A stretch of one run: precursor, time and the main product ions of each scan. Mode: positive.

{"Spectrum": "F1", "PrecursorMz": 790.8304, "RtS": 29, "ms2": [[234.9197,363],[316.9290,842],[512.8896,268],[528.8453,340],[594.7396,577],[594.8573,505],[594.8883,361],[648.8118,151],[648.8981,302],[692.8013,389],[692.8441,389],[730.6815,240],[730.8130,1000],[790.8294,541]]}

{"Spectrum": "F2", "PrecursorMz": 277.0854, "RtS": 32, "ms2": [[258.9939,38],[277.0830,1000]]}

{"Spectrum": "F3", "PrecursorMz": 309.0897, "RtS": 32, "ms2": [[138.0096,9],[165.0145,13],[165.0252,20],[191.0725,7],[205.0751,120],[205.0961,22],[206.0483,15],[241.0507,12],[241.0821,16],[245.1058,8],[251.0333,8],[274.1188,166],[281.0702,351],[309.0899,1000]]}

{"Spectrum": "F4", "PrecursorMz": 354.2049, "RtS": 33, "ms2": [[117.9588,73],[134.9958,131],[161.0119,194],[177.0040,90],[178.9894,150],[207.0153,194],[238.0016,69],[251.0085,1000],[266.0335,165],[273.1831,112],[295.1291,309],[310.0265,195],[354.2055,804]]}

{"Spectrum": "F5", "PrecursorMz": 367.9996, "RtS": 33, "ms2": [[164.9578,88],[236.0340,43],[264.9950,161],[278.0095,448],[323.9952,25],[324.0032,153],[368.0010,1000]]}

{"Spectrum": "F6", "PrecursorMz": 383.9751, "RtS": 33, "ms2": [[208.1473,37],[209.1293,71],[218.1285,47],[275.1748,100],[280.9642,56],[292.1969,22],[293.9803,148],[302.0344,22],[302.1872,70],[337.9689,31],[339.9797,136],[346.0231,28],[376.2574,28],[383.9769,1000]]}

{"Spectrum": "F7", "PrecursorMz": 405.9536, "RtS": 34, "ms2": [[115.1241,68],[302.0258,349],[346.0177,679],[361.9644,121],[405.9554,1000]]}

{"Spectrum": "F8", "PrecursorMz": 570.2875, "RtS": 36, "ms2": [[116.9685,163],[134.9790,23],[152.9891,13],[195.0358,1000],[376.2611,21],[570.2871,737]]}

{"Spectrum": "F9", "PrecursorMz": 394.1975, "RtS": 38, "ms2": [[209.1274,24],[210.1311,14],[218.1285,11],[275.1744,22],[276.1784,11],[292.2006,34],[293.1964,51],[294.1877,26],[302.1864,49],[303.1899,47],[376.0710,11],[376.2599,207],[377.2630,1000]]}

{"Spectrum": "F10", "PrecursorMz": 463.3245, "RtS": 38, "ms2": [[275.0142,117],[376.2562,1000],[407.1003,379],[427.3190,97],[430.0864,49],[444.9803,545],[463.3254,925]]}

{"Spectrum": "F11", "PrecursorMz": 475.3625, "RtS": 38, "ms2": [[59.0635,22],[59.0738,13],[99.0954,29],[100.1145,115],[195.0318,24],[302.1843,61],[375.0609,11],[376.2606,772],[415.2065,152],[415.2218,23],[415.2487,24],[416.2079,36],[434.1535,36],[475.3629,1000]]}

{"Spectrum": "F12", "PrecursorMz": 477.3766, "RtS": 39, "ms2": [[101.0731,92],[102.1285,367],[149.0946,37],[193.0932,70],[195.0387,71],[253.9811,48],[302.1927,35],[331.0473,120],[339.1535,37],[376.2588,496],[377.2715,118],[378.2577,59],[417.2158,62],[477.3757,1000]]}

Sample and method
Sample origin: Homo sapiens
Material: plasma
Method: QTOF positive mode
Study: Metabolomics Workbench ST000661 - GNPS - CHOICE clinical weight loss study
